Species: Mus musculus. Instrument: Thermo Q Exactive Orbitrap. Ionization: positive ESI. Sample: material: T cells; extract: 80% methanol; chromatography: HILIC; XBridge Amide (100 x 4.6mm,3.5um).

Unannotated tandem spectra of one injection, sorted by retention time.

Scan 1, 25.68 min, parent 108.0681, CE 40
masses = { 91.0543,67.0418,52.9108 };
heights = { 556,999,432 };

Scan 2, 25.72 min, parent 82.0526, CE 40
masses = { 77.8995,56.0685,55.0375,54.0342,53.9976 };
heights = { 470,398,999,978,414 };

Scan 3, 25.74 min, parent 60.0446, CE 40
masses = { 56.6257 };
heights = { 999 };

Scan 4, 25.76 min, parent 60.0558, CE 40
masses = { 60.0557,51.9436 };
heights = { 999,82 };

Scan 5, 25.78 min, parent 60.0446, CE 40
masses = { 55.6299,50.4638 };
heights = { 999,954 };

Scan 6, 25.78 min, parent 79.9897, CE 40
masses = { 75.1660,65.7337 };
heights = { 999,766 };

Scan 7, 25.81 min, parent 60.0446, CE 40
masses = { 60.0447,56.7146 };
heights = { 999,27 };

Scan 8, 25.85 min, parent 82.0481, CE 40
masses = { 73.5584,69.6305,55.0374,54.0341,53.9976,51.1552 };
heights = { 357,422,595,999,407,345 };

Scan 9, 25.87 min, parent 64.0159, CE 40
masses = { 64.0185 };
heights = { 999 };

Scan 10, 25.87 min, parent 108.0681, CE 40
masses = { 104.4754,83.3621,73.9749,68.5524,67.0416,62.8137,59.2467,50.8071 };
heights = { 381,349,332,366,999,351,325,338 };

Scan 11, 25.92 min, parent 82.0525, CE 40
masses = { 55.0374,54.0341,53.9978,52.9525 };
heights = { 999,881,631,319 };

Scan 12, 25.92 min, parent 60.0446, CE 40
masses = { 54.5414 };
heights = { 999 };

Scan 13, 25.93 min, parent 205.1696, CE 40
masses = { 205.1700,136.9605,65.0353,59.0403 };
heights = { 999,10,7,9 };

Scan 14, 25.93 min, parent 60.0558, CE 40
masses = { 60.0556,56.7612 };
heights = { 999,102 };

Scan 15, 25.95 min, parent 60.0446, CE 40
masses = { 56.8735,54.2020,53.9427,53.4121,53.2121,52.8992,52.8426,52.3147,52.2843,51.4536,51.2802,51.0152,50.7135,50.4875 };
heights = { 884,817,911,800,879,799,948,873,867,999,918,924,806,873 };

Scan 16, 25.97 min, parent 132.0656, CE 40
masses = { 124.2390,96.5697,86.0964,77.6031,75.2753,69.0698,62.5011,57.7779,57.5535,51.8224 };
heights = { 30,26,999,27,27,40,25,26,27,22 };

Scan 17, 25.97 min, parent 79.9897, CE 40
masses = { 62.4140,59.2640,53.5930 };
heights = { 910,999,810 };

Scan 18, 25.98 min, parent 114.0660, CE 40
masses = { 114.0661,97.0756,83.0855,72.0808,70.0650,55.0545 };
heights = { 549,626,999,507,438,524 };

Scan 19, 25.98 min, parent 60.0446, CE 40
masses = { 60.0446,52.4219 };
heights = { 999,30 };
